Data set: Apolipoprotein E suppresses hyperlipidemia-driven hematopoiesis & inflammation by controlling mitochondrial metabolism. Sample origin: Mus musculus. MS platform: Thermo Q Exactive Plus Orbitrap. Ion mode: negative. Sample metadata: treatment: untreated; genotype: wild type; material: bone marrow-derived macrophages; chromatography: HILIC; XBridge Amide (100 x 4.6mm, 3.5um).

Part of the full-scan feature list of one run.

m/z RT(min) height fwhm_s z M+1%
164.8394 6.76 7.7e6 7 - -
162.8428 6.76 5.7e6 19 - -
166.8359 6.76 3.3e6 7 - -
130.0876 6.76 2.9e6 31 - -
134.8950 6.82 1.4e7 7 - -
136.8920 6.82 4.8e6 7 - -
89.0248 6.82 4.3e6 12 - -
160.8423 6.82 1.9e6 10 - -
140.9943 6.82 1.8e6 20 1 15
162.8396 6.82 1.7e6 27 - -
135.8950 6.82 1.6e6 7 - -
60.0172 6.88 3.0e6 15 - -
92.9281 6.88 2.2e6 10 - -
94.9252 6.88 1.4e6 10 - -
174.9646 6.91 3.1e6 14 1 11
108.9021 6.91 2.0e6 10 - -
61.9883 6.96 6.6e6 7 - -
157.0370 6.96 1.7e6 16 1 5
94.9907 6.96 1.5e6 9 - -
92.9281 6.99 1.8e6 40 - -
94.9907 7.05 2.0e6 5 - -
61.9883 7.11 7.4e6 10 - -
70.9462 7.14 1.5e6 14 - -
96.9873 7.14 1.4e6 7 - -
94.9907 7.20 2.4e6 11 - -
89.0248 7.23 5.6e6 16 - -
94.9907 7.31 2.5e6 19 - -
72.9433 7.34 2.0e6 17 - -
70.9462 7.51 3.9e6 19 - -
72.9433 7.51 3.0e6 10 - -
61.9883 7.62 1.7e7 15 - -
89.0248 7.62 1.5e7 10 - -
117.0195 7.62 5.1e6 14 - -
70.9462 7.65 5.8e6 5 - -
117.0195 7.74 8.3e6 7 - -
72.9433 7.74 6.4e6 7 - -
89.0248 7.77 2.1e7 20 - -
70.9462 7.77 8.1e6 12 - -
129.0389 7.77 1.8e6 22 - -
61.9883 7.79 1.9e7 30 - -
75.0090 7.79 1.6e6 19 - -
70.9462 7.82 8.3e6 17 - -
72.9433 7.82 6.8e6 12 - -
74.9404 7.82 1.4e6 20 - -
159.0665 7.99 4.3e6 8 1 7
134.8655 7.99 3.8e6 51 - -
130.0511 7.99 2.5e6 8 1 6
117.0195 8.02 9.4e6 17 1 4
108.9021 8.02 5.1e6 7 - -
94.9907 8.02 4.3e6 8 - -
75.0090 8.02 2.8e6 8 - -
164.0123 8.02 1.7e6 35 - -
130.9574 8.02 1.7e6 7 - -
187.0422 8.05 1.0e8 8 1 6
128.0355 8.05 3.5e7 50 1 5
186.0459 8.05 2.7e7 8 1 4
218.1037 8.05 1.7e7 7 1 8
254.0804 8.05 5.9e6 7 1 11
132.8681 8.05 4.7e6 47 - -
293.0338 8.05 3.7e6 5 - -
115.0210 8.05 3.0e6 8 - -
298.9901 8.05 2.2e6 8 - -
128.8924 8.05 1.8e6 8 1 9
131.0352 8.05 1.6e6 55 1 6
80.9752 8.05 1.6e6 5 - -
89.0248 8.08 2.4e8 7 1 0
125.0013 8.08 2.0e7 10 1 3
221.0126 8.08 1.4e7 7 1 5
90.0279 8.08 7.8e6 12 1 2
160.8423 8.08 5.7e6 7 - -
162.8427 8.08 1.6e6 10 - -
164.8396 8.08 1.4e6 10 - -
165.0196 8.10 4.9e7 8 1 8
121.0297 8.10 9.9e6 10 1 7
92.9281 8.10 5.7e6 20 - -
162.8394 8.10 4.8e6 17 - -
136.8919 8.10 4.1e6 12 - -
80.9752 8.10 4.1e6 8 - -
307.1127 8.10 3.9e6 10 1 16
94.9252 8.10 3.7e6 22 - -
75.0090 8.10 2.9e6 7 - -
133.0506 8.10 1.6e6 12 1 6
89.0219 8.10 1.6e6 15 - -
82.9723 8.10 1.4e6 12 - -
89.0248 8.13 2.0e8 22 1 0
165.8376 8.13 3.3e6 12 - -
163.8406 8.13 3.3e6 12 - -
208.9349 8.13 3.1e6 13 - -
148.0440 8.13 2.9e6 15 1 14
225.9996 8.13 2.2e6 10 1 9
145.0508 8.13 1.7e6 28 1 7
146.0461 8.13 1.4e6 15 1 8
194.9061 8.13 1.3e6 7 - -
256.0596 8.13 1.3e6 12 - -
160.0618 8.16 1.2e7 10 1 6
187.0383 8.16 2.8e6 7 - -
116.0355 8.16 2.4e6 49 1 6
119.0351 8.19 1.1e7 38 1 5
130.9575 8.19 3.9e6 18 - -
173.0822 8.19 3.9e6 15 1 7
173.0045 8.19 3.7e6 15 1 2
144.0668 8.19 2.1e6 12 - -
132.9545 8.19 1.4e6 22 - -
92.0347 8.19 1.3e6 43 - -
134.8949 8.22 1.9e7 20 - -
136.8919 8.22 6.3e6 7 - -
197.8082 8.22 4.6e6 17 - -
215.1290 8.22 4.0e6 12 1 11
195.8112 8.22 3.7e6 17 - -
153.8688 8.22 2.2e6 15 - -
135.8950 8.22 2.2e6 20 - -
199.8053 8.22 2.0e6 17 - -
96.9875 8.22 1.9e6 42 - -
277.0075 8.22 1.8e6 15 1 7
241.0307 8.22 1.4e6 17 - -
155.8659 8.22 1.3e6 15 - -
215.0331 8.30 6.7e7 15 1 6
130.0875 8.30 5.1e6 15 - -
116.9726 8.30 3.4e6 18 1 2
129.0559 8.30 1.6e6 46 - -
296.1355 8.41 9.1e6 5 1 12
180.0669 8.41 7.0e6 15 1 8
87.0091 8.41 2.9e6 42 1 4
269.0880 8.41 2.5e6 7 - -
179.0564 8.44 1.7e7 10 1 6
141.0172 8.44 8.2e6 18 - -
161.0457 8.44 2.1e6 10 1 5
132.8681 8.44 1.7e6 16 - -
113.0246 8.44 1.5e6 8 - -
71.0140 8.44 1.4e6 8 - -
143.0352 8.44 1.3e6 15 1 6
253.9995 8.46 1.5e6 15 1 9
278.0440 8.49 1.4e6 13 1 12
108.9021 8.52 3.7e7 16 - -
110.8992 8.52 2.8e7 16 - -
112.8962 8.52 4.6e6 15 - -
162.9572 8.52 2.3e6 16 - -
132.9466 8.55 5.9e7 15 1 2
328.9011 8.55 6.6e6 13 1 6
190.0046 8.55 3.4e6 15 1 4
230.9236 8.55 3.3e6 13 1 5
304.8565 8.55 2.1e6 13 1 5
136.9418 8.55 1.3e6 15 - -
116.0719 8.57 3.1e7 20 1 5
254.9682 8.57 1.1e7 13 1 6
214.0490 8.57 7.3e6 13 1 7
450.9228 8.57 4.7e6 12 1 11
426.8785 8.57 2.6e6 13 1 10
142.9754 8.57 2.1e6 16 - -
548.8989 8.57 1.5e6 12 1 13
156.9844 8.57 1.3e6 15 - -
524.8550 8.57 1.3e6 13 1 10
156.9965 8.57 1.3e6 13 - -
156.9911 8.60 1.9e8 17 1 5
352.9457 8.60 1.1e7 13 1 9
187.0017 8.60 3.0e6 15 1 5
172.9860 8.63 1.3e6 12 - -
130.0876 8.66 7.0e6 30 - -
75.0090 8.66 6.3e6 23 1 2
221.9847 8.66 2.2e6 8 - -
197.9402 8.66 1.8e6 8 - -
336.9716 8.68 3.9e6 7 - -
312.9270 8.68 1.7e6 5 - -
434.9491 8.68 1.4e6 7 - -
214.9497 8.68 1.3e6 7 - -
320.9976 8.71 1.4e7 7 1 8
403.0009 8.71 1.1e7 5 1 11
238.9943 8.71 6.6e6 7 - -
296.9530 8.71 4.8e6 7 - -
378.9565 8.71 4.5e6 5 - -
146.9832 8.71 2.7e6 8 - -
460.9594 8.71 2.4e6 5 - -
542.9619 8.71 1.7e6 7 - -
380.9535 8.71 1.6e6 5 - -
157.0119 8.71 1.5e6 8 - -
198.0751 8.71 1.5e6 13 - -
116.9726 8.74 9.6e7 11 1 2
92.9281 8.74 1.9e7 10 - -
94.9252 8.74 1.3e7 8 - -
171.0278 8.74 6.4e6 10 1 6
485.0039 8.74 6.3e6 7 - -
127.0014 8.74 5.8e6 5 1 4
181.9664 8.74 5.1e6 11 - -
567.0083 8.74 3.8e6 7 - -
256.9345 8.74 3.2e6 10 - -
258.9314 8.74 2.2e6 10 - -
183.9633 8.74 1.9e6 10 - -
96.9221 8.74 1.8e6 10 - -
731.0168 8.74 1.4e6 5 - -
280.9790 8.77 2.7e7 20 1 6
198.9758 8.77 1.7e7 15 1 4
141.0108 8.77 4.0e6 16 - -
338.9379 8.77 4.0e6 8 1 8
420.9411 8.77 3.0e6 8 1 8
291.0078 8.77 1.9e6 31 1 11
362.9824 8.79 2.3e7 18 1 8
444.9856 8.79 1.6e7 20 1 11
526.9882 8.79 1.1e7 20 1 14
608.9924 8.79 6.6e6 21 1 17
690.9992 8.79 3.6e6 20 1 27
773.0036 8.79 1.7e6 15 1 26
140.9709 8.79 1.4e6 11 - -
502.9438 8.79 1.4e6 10 - -
373.0113 8.79 1.3e6 49 1 20
124.0075 8.85 8.0e7 16 1 2
616.0294 8.85 2.5e6 13 1 27
61.2282 8.85 2.0e6 10 - -
206.0107 8.88 2.1e7 15 1 4
370.0175 8.88 5.1e6 15 1 10
288.0139 8.88 4.5e6 15 1 7
452.0205 8.88 4.5e6 13 - -
534.0231 8.88 2.8e6 15 1 16
698.0340 8.88 1.5e6 13 1 18
271.0042 8.88 1.4e6 13 - -
538.0511 8.88 1.4e6 8 - -
185.9943 8.88 1.3e6 8 - -
128.0355 8.90 2.4e7 10 1 5
118.9697 8.90 1.7e7 15 - -
210.0387 8.90 1.2e7 8 1 7
292.0418 8.90 3.2e6 8 - -
374.0455 8.90 2.8e6 8 1 11
60.0171 8.90 2.5e6 33 - -
456.0484 8.90 2.1e6 8 - -
181.0721 8.93 2.3e7 15 1 6
141.1924 8.96 1.9e6 7 - -
140.9720 9.01 2.0e6 18 - -
215.0331 9.07 5.1e6 20 1 7
140.9562 9.07 1.9e6 38 - -
141.1916 9.10 4.6e6 10 - -
140.8417 9.10 3.0e6 15 1 5
179.0564 9.12 4.5e7 16 1 6
239.0776 9.12 1.5e7 16 1 8
119.0351 9.12 1.1e7 13 1 4
321.0809 9.12 7.4e6 16 1 12
113.0246 9.12 4.2e6 18 1 7
101.0244 9.12 3.9e6 16 - -
143.0350 9.12 2.6e6 18 - -
71.0140 9.12 2.5e6 18 - -
140.8446 9.12 2.3e6 13 - -
403.0842 9.12 1.7e6 16 1 17
89.0248 9.18 1.3e7 10 - -
161.0458 9.18 6.1e6 18 - -
141.1921 9.18 2.6e6 7 - -
140.9727 9.18 2.1e6 15 - -
756.5488 9.18 1.5e6 54 - -
141.0633 9.23 2.0e6 23 - -
141.0229 9.26 6.0e6 165 - -
135.0303 9.29 1.6e6 8 - -
838.0517 9.31 2.8e6 59 - -
140.9709 9.31 1.8e6 7 - -
797.5495 9.34 1.5e6 44 2 146
140.9974 9.34 1.3e6 8 - -
141.1927 9.37 2.1e6 8 - -
305.0236 9.39 2.2e8 160 - -
387.0270 9.39 1.8e8 158 1 11
469.0302 9.39 1.2e8 155 1 12
551.0323 9.39 7.9e7 104 1 15
633.0389 9.39 4.5e7 103 1 19
715.0434 9.39 2.8e7 100 1 19
797.0479 9.39 1.0e7 98 - -
756.0472 9.39 3.6e6 59 - -
61.2283 9.39 3.0e6 83 - -
140.9728 9.39 2.2e6 13 - -
70.3403 9.39 1.6e6 78 - -
61.2274 9.39 1.5e6 83 - -
838.5533 9.39 1.4e6 52 - -
141.0113 9.42 6.0e6 46 - -
879.0525 9.42 4.2e6 93 - -
141.0080 9.42 1.7e6 8 - -
389.0316 9.48 4.0e6 157 - -
60.0171 9.48 3.4e6 28 - -
471.0348 9.48 3.3e6 155 - -
141.0623 9.48 2.2e6 21 - -
140.9983 9.53 1.4e6 60 - -
141.0113 9.56 6.0e6 23 - -
141.0793 9.56 1.8e6 47 - -
140.8446 9.56 1.8e6 10 - -
307.0279 9.58 3.6e6 158 - -
60.0171 9.61 3.5e6 11 - -
124.0018 9.64 1.7e6 150 - -
88.0407 9.72 5.6e6 7 - -
140.9549 9.75 1.9e6 21 - -
190.0159 9.75 1.8e6 15 - -
141.1920 9.77 3.1e6 8 - -
416.0537 9.80 4.1e6 13 1 16
286.0606 9.80 4.1e6 10 1 7
252.0468 9.80 3.4e6 15 1 7
320.9977 9.80 2.2e6 60 - -
580.0608 9.80 2.2e6 15 1 21
170.0438 9.83 1.6e7 13 1 5
88.0408 9.83 8.4e6 11 1 3
334.0503 9.83 3.9e6 15 1 10
498.0564 9.83 3.3e6 13 1 12
662.0650 9.83 1.5e6 15 1 22
212.0657 9.86 1.3e6 13 - -
485.0039 9.88 1.9e6 57 - -
141.0172 9.91 7.9e8 83 - -
403.0010 9.91 2.2e6 57 1 16
567.0085 9.91 1.6e6 60 - -
200.0544 9.94 1.4e7 11 1 6
118.0512 9.94 7.3e6 11 1 4
364.0611 9.94 2.3e6 11 1 16
282.0575 9.94 2.2e6 13 - -
446.0642 9.94 1.8e6 11 1 12
141.0631 9.96 2.3e6 20 - -
119.0351 10.02 6.5e6 10 - -
60.0171 10.02 3.5e6 24 - -
141.1914 10.07 4.6e6 29 - -
140.8446 10.07 2.5e6 18 - -
116.9727 10.15 1.3e7 24 - -
142.0204 10.18 3.6e7 166 - -
224.0236 10.18 1.2e7 160 - -
119.0351 10.18 7.3e6 11 - -
141.0115 10.18 6.0e6 31 - -
140.9717 10.18 2.1e6 13 - -
308.0991 10.18 1.9e6 13 1 13
223.0318 10.24 1.3e6 162 - -
141.0616 10.26 2.1e6 20 - -
141.0217 10.29 4.6e6 158 - -
60.0171 10.32 4.0e6 18 - -
156.0281 10.32 3.2e6 11 - -
140.8420 10.35 3.5e6 15 - -
141.0779 10.35 1.7e6 20 - -
119.0351 10.37 8.3e6 10 - -
89.0248 10.37 3.2e6 65 - -
141.0635 10.40 1.9e6 15 - -
227.0653 10.45 3.6e7 13 1 7
391.0719 10.45 1.0e7 15 1 11
473.0750 10.45 6.9e6 15 1 15
555.0795 10.45 4.1e6 15 1 24
127.0515 10.45 3.2e6 13 - -
719.0882 10.45 1.9e6 13 1 21
145.0620 10.48 3.7e7 13 1 6
309.0685 10.48 1.2e7 15 1 10
316.1173 10.48 4.4e6 13 1 12
637.0840 10.48 3.6e6 15 1 24
398.1206 10.48 2.0e6 13 - -
562.1279 10.48 1.3e6 13 1 20
128.0355 10.51 1.8e6 18 - -
480.1238 10.51 1.7e6 11 1 17
117.0195 10.59 8.0e6 5 1 4
221.0048 10.62 3.8e6 8 1 7
140.8419 10.62 3.6e6 7 - -
199.0228 10.62 2.6e6 10 - -
303.0080 10.62 2.5e6 10 - -
140.9721 10.62 2.2e6 26 - -
140.9558 10.62 1.9e6 20 - -
104.0354 10.62 1.7e6 15 - -
385.0115 10.62 1.6e6 10 - -
154.0625 10.62 1.3e6 18 - -
186.0387 10.64 4.8e6 13 1 5
141.0114 10.70 6.1e6 31 - -
305.0053 10.73 1.5e6 158 - -
225.0243 10.75 2.2e6 162 - -
141.0793 10.75 1.9e6 69 - -
141.0261 10.75 1.9e6 55 - -
140.8418 10.78 3.5e6 16 - -
140.9567 10.78 1.8e6 20 - -
223.0203 10.81 1.8e8 162 - -
141.0114 10.81 6.1e6 33 - -
141.1914 10.81 5.7e6 10 1 4
141.0621 10.81 2.4e6 10 - -
378.0557 10.81 1.3e6 13 - -
214.0489 10.83 7.2e6 13 1 5
296.0522 10.83 2.6e6 13 1 7
61.2283 10.83 2.2e6 26 - -
140.9981 10.83 1.5e6 36 - -
140.9548 10.86 1.9e6 33 - -
141.0776 10.86 1.6e6 23 - -
141.0635 10.89 2.0e6 23 - -
140.9706 10.92 1.7e6 10 - -
119.0351 10.97 6.5e6 7 - -
141.0357 11.02 1.3e6 20 - -
141.0243 11.05 4.6e6 20 - -
306.0269 11.08 1.9e7 158 - -
250.0313 11.08 6.3e6 11 1 9
332.0347 11.08 4.4e6 11 1 11
228.0493 11.08 4.2e6 11 1 7
414.0381 11.08 3.5e6 11 1 16
578.0452 11.08 3.4e6 11 1 17
168.0281 11.08 3.4e6 11 - -
496.0407 11.08 3.3e6 11 1 18
660.0494 11.08 2.5e6 11 1 22
742.0541 11.08 1.8e6 11 1 18
141.0172 11.11 8.2e8 83 - -
146.0460 11.11 1.4e7 11 1 5
143.0213 11.11 6.3e6 162 - -
60.0171 11.11 4.0e6 18 - -
305.0419 11.11 1.5e6 158 - -
116.9727 11.21 7.6e6 15 - -
141.0633 11.27 1.9e6 5 - -
140.8444 11.30 2.7e6 16 - -
116.9727 11.32 6.8e6 25 - -
141.0121 11.32 6.1e6 39 - -
140.9720 11.32 2.3e6 36 - -
239.0776 11.35 1.4e7 13 1 8
179.0565 11.35 7.5e6 15 1 7
400.0224 11.38 2.7e6 8 1 13
482.0253 11.38 1.5e6 10 1 18
141.0777 11.38 1.5e6 31 - -
